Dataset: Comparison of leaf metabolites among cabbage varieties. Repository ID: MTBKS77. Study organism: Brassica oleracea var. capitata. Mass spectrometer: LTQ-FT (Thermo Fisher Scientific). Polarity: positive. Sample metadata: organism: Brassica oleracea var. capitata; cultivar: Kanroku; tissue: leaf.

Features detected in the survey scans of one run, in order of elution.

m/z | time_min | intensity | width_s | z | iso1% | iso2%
379.038 | 18.60 | 6.0e4 | 19 | - | - | -
236.184 | 18.60 | 5.9e4 | 50 | - | - | -
380.032 | 18.66 | 1.2e5 | 25 | 1 | 22 | -
399.122 | 18.69 | 6.0e5 | 11 | 1 | 17 | 4
496.105 | 18.69 | 5.3e5 | 11 | 1 | 19 | 12
877.194 | 18.69 | 1.1e5 | 10 | 1 | 44 | -
399.118 | 18.69 | 1.1e5 | 13 | - | - | -
479.078 | 18.69 | 9.6e4 | 11 | - | - | -
513.131 | 18.69 | 8.8e4 | 11 | 1 | 21 | -
399.111 | 18.69 | 7.9e4 | 11 | 1 | 19 | -
974.177 | 18.69 | 7.7e4 | 10 | 1 | 34 | -
496.098 | 18.72 | 5.5e4 | 11 | - | - | -
470.105 | 18.85 | 8.2e4 | 9 | - | - | -
457.127 | 18.88 | 8.7e4 | 5 | 1 | 24 | -
380.032 | 18.91 | 1.3e5 | 8 | 1 | 18 | -
369.118 | 18.94 | 6.7e4 | 10 | - | - | -
387.128 | 18.94 | 6.6e4 | 10 | - | - | -
236.184 | 18.94 | 5.7e4 | 17 | - | - | -
613.126 | 18.98 | 1.3e5 | 8 | 1 | 17 | -
377.041 | 18.98 | 8.2e4 | 149 | - | - | -
379.038 | 18.98 | 6.2e4 | 15 | - | - | -
633.202 | 19.07 | 3.6e5 | 9 | 1 | 29 | -
332.171 | 19.07 | 1.9e5 | 9 | 1 | 16 | -
874.297 | 19.07 | 1.5e5 | 9 | 1 | 42 | -
235.180 | 19.15 | 2.8e5 | 18 | - | - | -
663.213 | 19.15 | 1.2e5 | 8 | 1 | 33 | -
904.308 | 19.15 | 7.6e4 | 6 | 1 | 42 | -
310.165 | 19.34 | 3.0e5 | 11 | 1 | 18 | -
404.155 | 19.34 | 1.5e5 | 11 | - | - | -
556.105 | 19.36 | 4.4e5 | 9 | 1 | 21 | 9
235.180 | 19.46 | 2.8e5 | 19 | - | - | -
387.201 | 19.46 | 1.6e5 | 8 | - | - | -
380.032 | 19.46 | 1.2e5 | 36 | - | - | -
380.032 | 19.72 | 1.2e5 | 12 | 1 | 20 | -
235.180 | 20.12 | 3.0e5 | 38 | 1 | 18 | -
236.184 | 20.15 | 7.0e4 | 55 | - | - | -
376.029 | 20.15 | 6.8e4 | 487 | - | - | -
444.201 | 20.18 | 5.6e4 | 10 | - | - | -
380.032 | 20.24 | 1.3e5 | 89 | 1 | 18 | -
235.180 | 20.41 | 3.1e5 | 31 | 1 | 3 | -
341.134 | 20.44 | 1.4e5 | 9 | 1 | 13 | -
574.185 | 20.47 | 5.5e4 | 7 | - | - | -
251.085 | 20.50 | 1.3e5 | 8 | - | - | -
560.270 | 20.50 | 7.2e4 | 8 | - | - | -
418.023 | 20.75 | 9.2e4 | 8 | - | - | -
437.149 | 21.01 | 4.2e5 | 10 | - | - | -
839.260 | 21.04 | 2.0e5 | 10 | 1 | 36 | 9
1080.354 | 21.04 | 9.8e4 | 10 | 1 | 60 | -
235.180 | 21.07 | 3.3e5 | 38 | - | - | -
869.271 | 21.10 | 1.0e5 | 7 | 1 | 39 | -
202.089 | 21.16 | 8.7e4 | 11 | - | - | -
236.184 | 21.18 | 7.7e4 | 97 | - | - | -
348.166 | 21.67 | 7.1e4 | 8 | - | - | -
236.184 | 21.73 | 6.4e4 | 14 | - | - | -
164.020 | 22.25 | 7.3e4 | 13 | - | - | -
235.180 | 22.28 | 3.4e5 | 74 | 1 | 21 | -
236.184 | 22.39 | 7.1e4 | 21 | - | - | -
380.032 | 22.60 | 1.4e5 | 151 | - | - | -
236.184 | 22.63 | 7.5e4 | 51 | - | - | -
496.131 | 22.71 | 6.6e5 | 8 | 1 | 23 | 13
469.120 | 22.71 | 8.9e4 | 9 | - | - | -
235.180 | 22.73 | 3.4e5 | 49 | - | - | -
377.041 | 22.83 | 9.0e4 | 123 | - | - | -
306.094 | 22.91 | 1.7e5 | 13 | 1 | 19 | -
306.091 | 22.91 | 1.4e5 | 13 | 1 | 18 | -
306.097 | 22.94 | 1.0e6 | 13 | 1 | 1 | -
628.213 | 22.94 | 7.2e5 | 11 | 1 | 27 | 3
611.187 | 22.94 | 4.9e5 | 8 | 1 | 41 | -
323.121 | 22.94 | 1.8e5 | 13 | 1 | 23 | 11
324.127 | 22.94 | 1.8e5 | 13 | 1 | 11 | -
307.100 | 22.94 | 1.7e5 | 13 | - | - | -
914.371 | 22.94 | 1.6e5 | 14 | 1 | 49 | 16
323.117 | 22.94 | 1.4e5 | 13 | 1 | 16 | -
320.112 | 22.94 | 5.6e4 | 8 | - | - | -
323.123 | 22.97 | 9.8e5 | 13 | 1 | 1 | 2
411.139 | 22.97 | 8.6e4 | 11 | 1 | 21 | -
394.113 | 22.97 | 7.5e4 | 7 | 1 | 22 | -
1123.677 | 23.06 | 9.4e4 | 118 | - | - | -
320.113 | 23.06 | 8.2e4 | 13 | 1 | 18 | -
469.353 | 23.12 | 5.6e4 | 82 | - | - | -
531.170 | 23.28 | 1.2e6 | 10 | 1 | 23 | -
772.266 | 23.28 | 3.2e5 | 10 | 1 | 37 | 12
772.227 | 23.28 | 5.6e4 | 10 | 1 | 42 | -
391.045 | 23.34 | 3.9e5 | 10 | 1 | 16 | 11
391.041 | 23.34 | 7.0e4 | 10 | - | - | -
391.035 | 23.34 | 6.2e4 | 10 | - | - | -
520.103 | 23.34 | 5.3e4 | 9 | - | - | -
336.108 | 23.37 | 1.6e5 | 11 | 1 | 19 | -
353.134 | 23.37 | 1.5e5 | 7 | 1 | 12 | -
408.071 | 23.37 | 1.0e5 | 11 | 1 | 18 | -
235.180 | 23.57 | 3.3e5 | 22 | 1 | 20 | -
501.160 | 23.63 | 2.1e5 | 8 | 1 | 22 | -
742.255 | 23.63 | 1.1e5 | 10 | 1 | 34 | -
236.184 | 23.78 | 5.7e4 | 11 | - | - | -
235.180 | 23.99 | 3.2e5 | 19 | - | - | -
236.184 | 24.12 | 7.2e4 | 23 | - | - | -
457.206 | 24.23 | 7.9e4 | 6 | - | - | -
380.032 | 24.33 | 1.4e5 | 45 | - | - | -
377.041 | 24.44 | 8.7e4 | 109 | - | - | -
235.180 | 24.47 | 3.4e5 | 35 | - | - | -
501.093 | 24.50 | 6.8e4 | 7 | - | - | -
457.290 | 24.53 | 5.6e4 | 14 | - | - | -
236.184 | 24.61 | 7.7e4 | 50 | - | - | -
235.180 | 24.88 | 3.5e5 | 20 | - | - | -
608.136 | 24.98 | 5.8e4 | 10 | 1 | 34 | -
978.323 | 25.19 | 1.7e5 | 14 | 1 | 54 | 17
737.228 | 25.22 | 7.4e5 | 10 | 1 | 40 | 10
235.180 | 25.22 | 3.5e5 | 27 | 1 | 22 | -
737.194 | 25.22 | 1.0e5 | 10 | 1 | 42 | -
619.276 | 25.39 | 1.0e5 | 10 | 1 | 39 | -
707.217 | 25.52 | 2.1e5 | 9 | 1 | 41 | -
236.184 | 25.52 | 7.2e4 | 29 | - | - | -
948.314 | 25.57 | 7.2e4 | 11 | 1 | 56 | -
469.353 | 25.61 | 6.1e4 | 160 | - | - | -
533.065 | 25.98 | 5.8e4 | 8 | - | - | -
235.180 | 26.05 | 3.7e5 | 41 | - | - | -
235.180 | 26.17 | 3.6e5 | 18 | 1 | 22 | -
224.185 | 26.49 | 5.8e4 | 12 | - | - | -
235.180 | 26.69 | 3.6e5 | 27 | 1 | 21 | -
379.038 | 26.69 | 7.9e4 | 566 | 1 | 19 | -
380.032 | 26.77 | 1.6e5 | 240 | - | - | -
469.353 | 26.91 | 6.0e4 | 63 | - | - | -
235.180 | 27.26 | 3.8e5 | 91 | - | - | -
469.353 | 27.49 | 5.6e4 | 24 | - | - | -
236.184 | 27.60 | 8.5e4 | 52 | - | - | -
236.184 | 27.85 | 8.0e4 | 31 | - | - | -
810.415 | 28.47 | 2.4e5 | 2194 | - | - | -
235.180 | 28.67 | 3.8e5 | 22 | 1 | 21 | -
235.180 | 29.14 | 3.8e5 | 28 | 1 | 21 | -
469.353 | 29.46 | 7.4e4 | 119 | 1 | 46 | -
235.180 | 29.67 | 3.8e5 | 16 | 1 | 19 | -
1118.721 | 29.70 | 2.1e5 | 714 | 1 | 70 | -
811.418 | 29.76 | 1.0e5 | 1257 | - | - | -
236.184 | 29.83 | 7.9e4 | 28 | - | - | -
236.184 | 29.96 | 8.7e4 | 20 | - | - | -
469.353 | 30.07 | 7.5e4 | 73 | - | - | -
236.184 | 30.36 | 7.6e4 | 7 | - | - | -
236.184 | 30.59 | 8.9e4 | 32 | - | - | -
235.180 | 30.88 | 3.7e5 | 8 | - | - | -
236.184 | 31.06 | 7.1e4 | 14 | - | - | -
469.353 | 31.11 | 7.4e4 | 48 | - | - | -
235.180 | 31.23 | 3.9e5 | 21 | 1 | 21 | -
380.032 | 31.26 | 1.6e5 | 191 | - | - | -
236.184 | 31.39 | 8.4e4 | 15 | - | - | -
235.180 | 31.51 | 3.9e5 | 19 | - | - | -
236.184 | 31.63 | 8.0e4 | 15 | - | - | -
236.184 | 31.76 | 8.9e4 | 28 | - | - | -
540.946 | 31.76 | 6.6e4 | 137 | - | - | -
236.184 | 31.82 | 7.7e4 | 11 | - | - | -
235.176 | 31.88 | 6.5e4 | 21 | - | - | -
380.032 | 32.01 | 1.6e5 | 54 | - | - | -
469.353 | 32.22 | 7.2e4 | 89 | - | - | -
235.180 | 32.32 | 3.7e5 | 7 | - | - | -
236.184 | 32.47 | 8.6e4 | 45 | - | - | -
235.180 | 32.62 | 3.9e5 | 19 | - | - | -
235.180 | 32.75 | 4.1e5 | 13 | - | - | -
235.180 | 32.97 | 4.0e5 | 15 | 1 | 21 | -
236.184 | 33.18 | 9.4e4 | 24 | - | - | -
810.917 | 33.21 | 2.1e5 | 1528 | - | - | -
316.284 | 33.24 | 5.3e4 | 7 | - | - | -
469.353 | 33.33 | 7.1e4 | 34 | - | - | -
235.180 | 33.42 | 4.2e5 | 24 | - | - | -
609.256 | 33.55 | 8.4e4 | 1273 | - | - | -
609.269 | 33.55 | 5.7e4 | 784 | 1 | 34 | -
235.180 | 33.63 | 4.3e5 | 10 | 1 | 24 | -
316.284 | 33.66 | 2.0e5 | 10 | - | - | -
379.038 | 33.84 | 8.6e4 | 263 | - | - | -
235.180 | 33.93 | 4.1e5 | 17 | 1 | 22 | -
810.398 | 33.93 | 5.6e4 | 246 | - | - | -
378.039 | 33.96 | 5.5e4 | 166 | - | - | -
236.184 | 34.08 | 7.6e4 | 11 | - | - | -
469.353 | 34.55 | 7.2e4 | 142 | 1 | 46 | -
235.180 | 34.60 | 4.4e5 | 44 | 1 | 22 | -
380.032 | 34.67 | 1.8e5 | 167 | - | - | -
318.300 | 34.87 | 2.5e5 | 10 | 1 | 19 | -
235.180 | 35.41 | 4.3e5 | 44 | 1 | 22 | -
378.039 | 35.48 | 5.5e4 | 40 | - | - | -
235.180 | 35.66 | 4.2e5 | 7 | 1 | 23 | -
726.359 | 35.75 | 1.1e5 | 268 | 1 | 39 | -
380.032 | 35.84 | 1.7e5 | 42 | - | - | -
376.042 | 35.84 | 5.3e4 | 44 | - | - | -
677.374 | 35.97 | 9.8e4 | 11 | 1 | 35 | -
694.400 | 35.97 | 6.8e4 | 11 | 1 | 34 | -
380.032 | 36.06 | 1.8e5 | 20 | 1 | 22 | -
377.041 | 36.06 | 1.1e5 | 773 | 1 | 6 | 74
235.180 | 36.09 | 4.3e5 | 25 | - | - | -
235.180 | 36.21 | 4.3e5 | 13 | 1 | 22 | -
469.353 | 36.24 | 6.3e4 | 58 | - | - | -
387.177 | 36.36 | 8.6e4 | 18 | 1 | 26 | -
810.899 | 36.39 | 5.4e4 | 256 | - | - | -
235.180 | 36.41 | 4.2e5 | 22 | 1 | 19 | -
387.180 | 36.47 | 4.5e5 | 11 | 1 | 25 | -
404.206 | 36.47 | 4.5e5 | 11 | 1 | 24 | -
266.232 | 36.47 | 2.4e5 | 21 | 1 | 14 | -
790.380 | 36.47 | 2.2e5 | 10 | 1 | 47 | -
762.211 | 36.47 | 1.3e5 | 11 | 1 | 31 | 57
995.453 | 36.47 | 1.2e5 | 11 | 1 | 59 | 20
249.206 | 36.47 | 7.3e4 | 19 | - | - | -
621.353 | 36.47 | 6.2e4 | 13 | 1 | 49 | -
380.032 | 36.49 | 1.6e5 | 18 | - | - | -
